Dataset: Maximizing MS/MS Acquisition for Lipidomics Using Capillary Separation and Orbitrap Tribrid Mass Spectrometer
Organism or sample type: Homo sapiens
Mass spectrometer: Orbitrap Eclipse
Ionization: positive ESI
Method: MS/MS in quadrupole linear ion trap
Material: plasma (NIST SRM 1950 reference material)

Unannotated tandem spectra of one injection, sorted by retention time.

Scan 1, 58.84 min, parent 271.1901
<peak_mz>54.9870 56.9420 57.9370 68.9911 71.0761 83.0890 87.9650 95.0400 99.0110 101.0791 107.0661 109.1160 121.0051 123.0391 130.0230 135.0921 137.0690 142.0390 144.8160 147.0671 151.1150 155.0540 161.1120 163.0591 170.9411 173.0690 189.2061 197.0911 203.1950 211.1500 215.1910 225.1540 229.0950 235.1421 253.0811 258.0500</peak_mz>
<relInt>262 286 98 100 294 140 502 168 169 221 111 184 159 170 301 114 141 999 140 109 58 78 64 78 92 69 103 224 80 143 112 173 374 62 193 105</relInt>

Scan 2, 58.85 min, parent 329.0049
<peak_mz>75.0430 85.9200 90.9740 99.0540 99.8690 100.9670 114.0490 119.0620 123.0480 125.0960 137.0841 148.9751 152.0851 156.0820 164.8770 167.1281 175.2250 180.7820 183.0020 191.0221 194.8800 221.9141 223.0901 239.0130 241.0450 244.9630 255.9400 257.1350 259.1860 265.1910 276.1741 276.9910 287.8550 298.0370 308.0150 312.0890</peak_mz>
<relInt>37 40 999 553 34 26 26 30 37 29 61 430 25 28 41 41 30 33 39 37 41 66 229 58 274 24 48 29 44 48 36 38 61 34 35 30</relInt>

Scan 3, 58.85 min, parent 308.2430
<peak_mz>54.9370 56.8960 58.9311 60.0850 80.9840 88.9500 97.9811 99.0131 101.0470 106.9920 114.8910 117.0910 119.0700 121.0790 121.9691 123.9931 129.1000 132.8880 134.9740 148.9990 157.0281 164.0720 179.8950 197.0320 202.7890 213.1241 213.8730 240.8630 249.0910 251.9981 263.9970 272.3310 276.1711 287.7161 290.2450 291.0100</peak_mz>
<relInt>112 457 568 52 74 88 97 201 999 65 190 153 42 354 237 67 139 38 46 69 49 51 66 63 55 79 127 40 156 80 87 56 70 96 99 68</relInt>

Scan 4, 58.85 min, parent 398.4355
<peak_mz>56.9510 57.9810 58.9910 70.9260 85.0490 99.1190 103.0710 110.0750 114.1280 116.1490 118.9670 143.1130 170.8160 181.9601 184.1990 202.0931 210.0050 218.1730 239.2501 256.9890 267.3360 267.7400 269.1550 282.1300 297.0391 315.3030 321.0780 322.2620 353.1390 358.3980 363.3110 369.9980 380.2070 381.4011 387.3390</peak_mz>
<relInt>999 160 161 393 281 147 442 147 212 153 86 236 190 166 155 238 125 153 205 110 166 136 102 155 138 107 99 303 369 100 182 273 186 539 259</relInt>

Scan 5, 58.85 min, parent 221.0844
<peak_mz>44.9360 56.9350 73.0301 73.9661 74.9790 91.0820 93.0640 123.1130 149.0530 176.9140 205.0260 208.9510</peak_mz>
<relInt>35 22 230 25 59 179 103 31 999 41 28 72</relInt>

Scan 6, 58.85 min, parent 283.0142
<peak_mz>54.9450 88.0390 142.0690</peak_mz>
<relInt>107 374 999</relInt>

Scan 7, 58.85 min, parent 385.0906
<peak_mz>72.9530 91.0340 99.0331 149.0181 160.0360 167.0341 221.1070 225.0410 226.9720 239.1001 243.7390 244.0981 280.9181 295.0930 299.0390 313.0280</peak_mz>
<relInt>154 154 156 181 40 162 402 999 163 589 41 25 42 146 245 46</relInt>

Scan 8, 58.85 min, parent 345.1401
<peak_mz>71.0191 73.0050 75.8920 81.0510 91.0200 98.9900 100.9971 102.0791 110.8940 120.9730 122.9611 125.0881 129.0641 137.0850 141.0410 163.9250 188.8800 198.2071 201.9940 204.0700 206.9291 212.9651 215.0901 217.1920 222.0030 231.1390 254.9881 261.1830 268.8320 270.9620 285.0170 289.1180 326.7771 327.2380 328.1511 328.8130</peak_mz>
<relInt>29 53 43 26 37 26 34 39 33 51 26 25 38 34 31 52 23 38 22 310 46 31 117 72 999 25 31 24 47 25 33 22 26 55 53 34</relInt>

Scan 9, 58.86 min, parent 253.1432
<peak_mz>54.9340 56.9780 59.0370 66.9981 68.9731 71.0180 78.9790 83.0830 85.0290 94.9751 96.9260 98.9940 105.0430 106.9530 109.1361 111.0830 119.1240 120.9350 123.0551 132.9850 137.0001 140.9841 146.8500 149.0021 158.9551 167.0530 175.0890 179.0270 183.1300 193.1040 197.1240 207.2521 221.2371 225.0460 228.8961 234.9890</peak_mz>
<relInt>154 525 135 108 165 87 75 140 145 309 190 999 92 137 275 94 76 118 254 76 105 646 73 74 92 73 116 217 97 148 845 97 91 120 468 195</relInt>

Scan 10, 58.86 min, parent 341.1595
<peak_mz>54.8911 56.9390 70.0820 71.0080 73.0731 75.0201 82.9820 85.0500 91.0741 92.0691 92.9520 99.8961 101.0980 104.9800 121.0951 149.0530 163.0670 179.1000 181.8070 191.2451 197.0671 199.2360 201.1741 202.1010 208.9440 220.0930 222.7590 227.1070 242.8000 255.0920 268.8190 273.0050 297.0911 325.0120 325.3130 327.0300</peak_mz>
<relInt>110 44 42 49 562 160 138 57 677 139 87 44 72 477 59 54 999 44 34 42 45 57 48 560 39 679 66 36 55 89 46 67 41 35 86 308</relInt>

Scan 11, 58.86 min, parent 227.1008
<peak_mz>54.9641 72.9710 83.0461 84.9540 95.1280 209.1700</peak_mz>
<relInt>999 194 502 21 23 39</relInt>

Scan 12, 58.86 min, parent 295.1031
<peak_mz>54.9580 56.9781 61.0551 68.9361 70.9961 72.9601 74.9901 81.0390 85.0050 87.0040 88.9551 91.0160 93.9330 99.0581 131.9010 141.1491 152.8980 164.8700 176.8941 181.9130 186.8211 196.0010 200.8151 216.1571 221.2250 225.8500 226.2290 227.0121 227.9620 228.8630 230.0760 238.2510 281.7440 282.1400 283.1200 284.2101</peak_mz>
<relInt>240 80 64 72 98 175 124 138 96 72 87 149 61 249 100 75 123 62 59 65 60 123 104 96 72 263 248 631 999 175 95 82 98 319 59 176</relInt>

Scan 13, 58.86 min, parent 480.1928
<peak_mz>72.9550 92.9741 150.0880 168.8020 193.0420 222.8331 223.2070 225.0950 225.8751 226.9380 227.8120 228.2140 229.0060 239.2620 241.0711 241.9690 244.0520 264.9320 283.0790 297.0720 299.0231 300.2640 301.0681 315.1801 330.9760 337.1020 342.3570 371.0981 372.3521 372.7190 373.0490 376.2660 392.1660 417.1530 444.1601 463.2220</peak_mz>
<relInt>98 96 165 92 130 204 478 417 227 555 88 103 267 204 550 211 123 97 185 780 999 137 191 293 97 96 203 118 279 90 357 174 129 107 86 96</relInt>

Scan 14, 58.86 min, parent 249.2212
<peak_mz>56.9260 58.9710 68.9650 70.9490 81.0120 85.0040 85.9960 97.0380 101.0130 107.9020 108.9490 115.1060 116.9621 118.1520 119.0730 121.0360 123.1051 129.0721 133.0180 137.0670 141.8400 144.9021 146.9980 156.8680 158.9210 159.8711 161.0661 171.0820 176.9170 189.0961 193.1190 203.0020 207.1450 220.9350 230.8711 231.2180</peak_mz>
<relInt>214 181 55 60 75 53 183 69 51 59 128 113 48 549 66 55 111 72 153 170 54 57 123 72 63 78 916 62 50 144 999 74 88 44 87 71</relInt>

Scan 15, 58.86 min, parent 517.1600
<peak_mz>64.9180 90.8670 102.0481 102.9950 149.0970 184.8271 198.9410 208.9340 220.9980 225.0450 227.0211 239.0540 244.1300 264.8050 295.1400 298.8700 301.1430 319.0520 321.7511 354.9980 357.2910 358.9221 366.1511 367.1470 373.3051 377.2630 409.0090 423.9440 424.2750 428.8391 449.2350 453.4750 464.4010 465.0770 473.4480 499.2220</peak_mz>
<relInt>56 152 60 57 58 48 51 45 642 999 315 776 65 61 202 46 47 44 94 168 50 140 55 100 47 45 49 67 45 131 91 104 51 63 66 99</relInt>

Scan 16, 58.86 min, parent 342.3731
<peak_mz>56.9760 68.9160 71.0000 72.9550 81.0920 82.9441 85.0380 86.0630 91.0621 92.0981 99.0960 100.0371 100.9310 111.1170 114.0730 121.9780 124.8901 135.1791 135.9050 140.1360 152.8801 155.0670 157.1370 160.1090 161.9350 169.8400 172.1601 206.9230 210.8510 232.7800 250.1770 259.2831 270.1311 323.9970 325.6910 326.3270</peak_mz>
<relInt>792 74 325 381 188 76 338 76 823 211 999 511 58 131 66 100 129 117 53 59 100 86 99 60 141 105 85 64 92 50 81 113 109 54 179 127</relInt>

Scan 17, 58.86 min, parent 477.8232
<peak_mz>84.0080 90.8980 167.0691 168.9560 207.8760 222.1590 223.1001 223.9160 224.9650 226.9850 227.9681 230.2640 232.0430 238.8410 239.1510 240.0600 240.9721 241.9030 295.0710 296.1221 297.0760 298.1050 300.1110 301.0970 301.9040 308.1070 369.3930 370.1230 372.0210 376.0040 418.7920 422.1310 435.1130 440.7070 443.1950 472.0660</peak_mz>
<relInt>111 140 487 169 114 517 144 267 380 107 315 199 106 293 213 299 401 280 163 230 162 129 408 139 330 128 105 219 999 216 142 126 115 279 299 149</relInt>

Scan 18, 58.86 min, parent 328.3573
<peak_mz>56.9621 59.0390 71.0211 73.0590 83.0250 85.1110 91.0790 94.8560 98.9730 100.0020 104.9940 111.0140 126.9900 152.0141 152.9231 153.8150 171.0610 190.2140 202.0440 208.9431 221.0811 225.0390 226.1040 232.9941 234.0010 239.0880 239.9511 252.1200</peak_mz>
<relInt>50 33 22 81 73 32 126 49 120 26 22 36 22 20 51 29 26 22 29 22 791 400 28 56 60 999 27 28</relInt>

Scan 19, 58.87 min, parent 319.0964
<peak_mz>56.8900 68.9620 71.0500 72.0841 74.9751 80.9470 82.9470 88.9551 91.0661 97.1040 98.9650 104.9930 106.9241 113.0740 114.1100 120.9871 142.0040 148.9621 159.1330 170.9731 172.7860 179.1590 189.0500 199.0960 203.0551 218.7611 224.9971 230.7701 241.8880 244.9481 261.1250 263.0540 265.0771 273.1320 283.2080 301.3570</peak_mz>
<relInt>48 36 80 35 144 37 36 43 52 42 999 70 53 195 108 621 45 32 37 92 38 43 50 65 75 76 299 45 37 44 31 35 54 34 40 118</relInt>

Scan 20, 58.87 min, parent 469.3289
<peak_mz>56.9910 113.1090 123.0401 142.0341 143.0221 166.1540 171.0990 210.0970 226.1741 244.8090 265.0310 271.0450 303.1980 303.8000 309.1180 314.2760 323.8810 324.9830 328.0830 329.1420 337.4150 345.6850 354.1190 355.2261 358.9471 361.7591 365.7220 369.2201 404.4211 413.1711 416.0750 424.1480 433.1410 436.6750 452.0380 460.4460</peak_mz>
<relInt>343 124 252 481 316 99 189 869 403 113 103 210 137 339 180 141 114 100 246 999 190 142 479 208 375 162 102 214 358 186 337 173 308 244 212 402</relInt>

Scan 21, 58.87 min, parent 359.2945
<peak_mz>55.9290 72.9910 90.9990 99.0841 99.9980 149.0911 171.0430 176.9930 225.0470 226.0860 270.1130 341.1050</peak_mz>
<relInt>21 39 36 999 448 22 21 46 42 34 157 25</relInt>

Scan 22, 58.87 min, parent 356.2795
<peak_mz>56.9470 58.9520 69.0680 71.0270 72.9390 73.9960 82.9390 85.0171 90.9731 91.9300 95.0511 100.9640 110.9591 126.8671 148.9220 156.0640 161.0730 175.9480 176.8440 181.0461 213.1521 214.9380 215.9740 233.2081 253.1420 268.9771 269.7851 270.9350 274.8080 284.9030 285.3370 285.9670 286.9320 303.2531 338.3400 339.0471</peak_mz>
<relInt>148 38 74 81 594 48 57 54 610 174 41 28 35 36 25 40 54 31 55 25 36 34 34 31 40 78 60 38 27 336 60 999 30 39 73 63</relInt>

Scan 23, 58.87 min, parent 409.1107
<peak_mz>82.9710 87.0471 101.0510 114.9850 126.9561 128.0140 128.9860 130.0040 153.9290 217.0171 222.1960 223.0240 229.0440 230.0210 247.9410 248.8271 270.9301 272.0080 286.9071 290.2161 292.0230 294.6910 298.1390 311.9450 319.1920 319.9450 321.2090 349.0510 363.6680 364.3700 368.1360 374.9810 388.0570 391.9160 392.3720 406.3780</peak_mz>
<relInt>178 214 80 127 68 66 192 79 85 205 77 121 999 959 70 149 427 943 195 119 165 159 105 153 135 75 84 78 91 68 142 127 85 181 180 162</relInt>

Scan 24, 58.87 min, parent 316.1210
<peak_mz>54.9640 55.9010 56.8980 68.9970 71.0670 71.9411 80.9410 91.0160 95.0610 97.1350 97.9950 98.9770 100.0351 102.0011 109.1380 110.9900 113.9510 121.1530 122.1321 139.0901 140.0311 149.1801 153.8901 157.0251 159.0240 203.1121 207.1860 216.0860 226.9720 244.2031 252.0531 259.9481 262.9531 281.1840 298.0981 298.7391</peak_mz>
<relInt>526 178 512 155 336 147 156 187 194 224 171 316 209 301 184 185 143 335 240 999 570 258 171 188 181 211 346 487 483 209 155 346 168 148 237 150</relInt>

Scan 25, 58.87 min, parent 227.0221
<peak_mz>56.9831 68.9920 83.0421 87.9951 95.0830 96.9510 100.1021 105.1020 108.0171 109.0270 111.0450 114.1340 115.0790 150.9470</peak_mz>
<relInt>23 163 47 61 32 22 999 31 158 32 42 100 101 51</relInt>

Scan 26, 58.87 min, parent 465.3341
<peak_mz>56.9920 73.0090 149.1870 149.9360 150.8791 152.1171 158.8160 166.9811 197.9660 223.0171 224.0470 226.2271 239.9800 266.3220 269.0770 299.0211 305.3280 324.3230 337.6850 342.2971 344.0461 359.9351 360.7671 361.2150 361.9880 362.7180 364.2600 379.0221 406.1750 416.2760 429.1221 431.1260 432.1050 436.1990 448.0880 456.3810</peak_mz>
<relInt>53 233 58 59 104 48 53 104 68 86 50 66 58 50 47 65 52 49 77 68 96 381 231 316 999 65 58 68 60 60 99 82 787 94 221 112</relInt>

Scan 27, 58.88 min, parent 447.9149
<peak_mz>70.9960 73.9310 75.0470 90.9891 91.9340 99.0350 149.0321 150.0311 151.0030 169.1881 195.9661 208.9361 210.9471 224.1010 241.0161 280.9310 285.1120 307.1520 317.1170 318.2850 318.7291 320.8290 321.1430 343.0721 344.0131 357.8090 359.0520 359.6971 360.0910 360.9500 361.2520 361.9091 362.4371 379.9610 412.8591 430.4610</peak_mz>
<relInt>83 198 90 67 118 999 330 110 127 150 69 518 304 103 179 65 94 72 69 59 288 185 235 88 90 60 96 165 175 278 82 699 59 100 84 110</relInt>

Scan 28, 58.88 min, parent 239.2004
<peak_mz>54.9420 56.9491 58.8950 69.0150 71.0140 73.0051 79.0250 83.1000 85.1080 89.0010 90.9711 92.9980 95.1101 96.9670 104.9660 109.0940 119.1240 122.9970 133.0211 135.0310 137.0271 139.1390 142.9540 147.0111 149.0150 162.9651 165.0480 168.8831 175.0300 183.0601 190.0351 197.1050 211.1060 215.7490 221.0661 226.9630</peak_mz>
<relInt>83 196 107 29 80 409 49 62 47 265 534 39 110 82 211 126 54 102 210 29 48 32 28 31 34 68 65 28 38 96 31 89 50 28 999 28</relInt>

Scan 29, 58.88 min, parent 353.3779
<peak_mz>54.9291 57.0400 59.0040 68.9450 71.0161 73.0130 82.9470 93.0750 97.0561 99.1020 99.9560 102.0360 115.0031 120.9680 124.9841 136.0881 137.1610 142.1700 148.9430 153.1450 162.8770 182.9340 184.9261 193.1150 194.9360 201.1840 203.1270 210.1340 224.1671 252.9940 255.1010 283.2050 299.2370 307.0970 335.0591 337.1020</peak_mz>
<relInt>214 469 107 464 222 51 207 83 219 999 503 47 65 119 81 47 111 43 44 55 43 59 76 98 64 99 143 55 195 83 41 113 87 53 139 48</relInt>

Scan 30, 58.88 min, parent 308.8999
<peak_mz>57.0250 58.9440 90.8770 96.9170 98.9051 116.9901 120.9770 123.1150 154.9711 174.9640 255.3070 255.8780 262.9540 291.2001</peak_mz>
<relInt>65 999 23 28 26 113 28 28 21 27 21 24 41 55</relInt>

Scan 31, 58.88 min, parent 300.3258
<peak_mz>42.9471 55.0390 56.9200 69.9130 71.0091 79.0671 84.0330 85.0990 86.0500 88.0321 95.0741 100.1090 105.0061 111.0080 115.0150 123.0790 133.0770 138.9900 152.1300 158.8470 181.9210 186.8220 187.2141 187.9861 199.9810 201.0630 222.0441 222.8030 229.0900 257.8550 265.2131 281.8450 282.1910 283.1261 284.1831 284.9130</peak_mz>
<relInt>143 353 906 239 999 180 120 409 255 101 164 113 169 116 149 113 141 127 132 292 209 103 184 113 122 101 119 100 286 141 265 379 634 190 240 140</relInt>

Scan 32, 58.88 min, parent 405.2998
<peak_mz>56.9220 71.0360 98.9560 109.1021 114.1450 148.9650 149.9840 150.9011 166.9450 169.0691 173.1640 221.2010 222.0480 223.2341 224.0860 224.8310 225.2420 226.0221 226.9771 228.0150 240.1731 240.8620 241.2760 241.7501 264.1430 296.0471 297.0741 298.0380 299.9240 300.9700 301.8300 314.8560 321.1770 325.2770 349.2040 354.7080</peak_mz>
<relInt>586 772 237 185 156 719 129 321 183 273 150 157 213 612 380 136 257 776 806 707 740 416 232 538 212 517 577 999 288 280 200 131 156 129 128 129</relInt>

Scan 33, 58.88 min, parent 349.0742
<peak_mz>56.9451 64.9041 85.0600 88.9690 99.0751 100.0841 102.0391 115.0091 120.9671 133.0650 133.9771 138.9491 146.0810 147.0140 149.0720 161.9500 168.9390 177.1890 184.1951 186.9240 199.8410 203.0940 207.9310 213.9410 219.2450 229.0031 229.9611 230.8240 242.7520 245.0940 249.1480 271.9041 289.0590 307.1260 325.6580 330.9660</peak_mz>
<relInt>60 39 41 48 135 45 39 43 73 47 34 35 31 999 200 51 139 24 47 23 45 27 28 28 51 491 28 63 35 46 24 30 58 34 31 22</relInt>

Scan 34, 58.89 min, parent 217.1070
<peak_mz>77.0441 95.0650 105.1271 121.1470 135.0460 140.9931 161.0600 177.0800 201.1380 203.0981</peak_mz>
<relInt>161 999 155 30 22 345 35 32 24 32</relInt>

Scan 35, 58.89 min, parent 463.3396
<peak_mz>73.0170 73.9801 91.0420 149.0130 167.0311 168.0840 223.0700 223.9831 225.0840 298.9110 325.9311 341.1310 341.9990 344.0490 359.0260 359.9680 361.2500 430.0750 446.1750</peak_mz>
<relInt>167 29 157 82 111 22 49 28 23 22 24 60 211 61 280 999 22 408 46</relInt>

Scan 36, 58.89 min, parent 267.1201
<peak_mz>54.9110 56.9990 67.0651 69.0130 71.1010 83.0440 84.9610 95.0670 97.0140 99.0200 104.9530 109.0750 111.0561 121.0210 123.0051 125.0310 126.9531 135.0101 136.9790 149.1020 151.0110 158.9021 165.0330 168.8240 174.9971 176.9931 189.1900 197.0320 205.0970 206.9291 212.7890 221.1790 230.9151 238.9091 244.1030 249.0220</peak_mz>
<relInt>302 452 109 475 139 330 411 499 221 999 154 608 182 220 462 123 203 156 155 381 113 475 224 141 164 212 286 110 139 130 156 110 181 123 403 942</relInt>

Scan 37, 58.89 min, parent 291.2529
<peak_mz>55.0081 56.9760 81.0961 89.0341 95.0070 96.9521 101.0440 109.1401 115.0890 120.9991 123.0260 124.9670 134.9191 137.0310 148.9470 151.0711 159.1340 161.0510 162.9260 171.1431 178.9901 182.1680 185.0001 185.8610 189.1990 195.1140 201.2460 201.9461 202.8510 215.0810 221.2541 226.8460 230.7360 231.2220 249.0740 273.1160</peak_mz>
<relInt>211 999 171 288 648 177 120 222 317 325 319 98 205 145 85 86 126 143 126 110 309 93 130 82 137 90 161 187 117 128 153 121 118 201 152 504</relInt>

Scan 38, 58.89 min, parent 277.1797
<peak_mz>56.9800 59.9481 62.9880 69.0370 87.0340 89.0060 90.9641 99.9090 100.8871 103.0830 116.8801 129.1061 133.1530 148.0800 158.0390 160.1780 160.8800 163.9230 165.1300 171.1730 173.1610 174.1641 179.0780 183.9490 186.0080 197.1400 200.0221 206.2220 207.2660 211.9721 217.0170 218.8720 232.0540 236.0880 250.0561 259.9460</peak_mz>
<relInt>383 999 71 187 95 89 90 87 104 86 290 175 110 103 138 153 73 197 85 96 116 251 96 256 94 91 215 121 151 130 88 102 80 519 478 144</relInt>

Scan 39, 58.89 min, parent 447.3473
<peak_mz>70.9760 72.0431 72.9890 73.9980 85.1120 88.0050 91.0340 93.0841 99.0530 99.9931 142.0130 148.9660 149.9321 151.0641 167.0211 168.0951 223.8101 225.1240 226.2010 227.0770 227.9401 228.9961 230.0130 255.0610 266.1900 307.2870 317.1970 326.1880 341.0000 342.2570 343.9290 359.8760 361.2280 361.9540 402.0110 413.4041</peak_mz>
<relInt>261 90 199 89 183 66 230 140 189 181 310 999 604 80 267 309 73 231 182 99 141 106 109 75 83 147 85 75 110 192 232 304 233 918 84 73</relInt>

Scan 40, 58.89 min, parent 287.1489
<peak_mz>54.9510 57.0430 62.9851 68.9800 72.9610 81.0170 83.0880 86.0170 96.9980 99.0230 111.0090 117.1250 120.9901 123.0200 125.0530 145.1500 160.9200 161.9060 163.0241 173.1011 173.8931 174.9581 188.9300 198.8001 201.2071 213.0720 215.1331 216.0421 217.0841 218.0081 224.8470 227.0050 229.0030 241.2351 258.8851 269.1041</peak_mz>
<relInt>323 88 215 612 163 127 113 85 86 999 621 85 142 84 186 105 137 399 101 86 81 82 95 78 94 99 111 120 130 260 127 134 211 85 84 260</relInt>
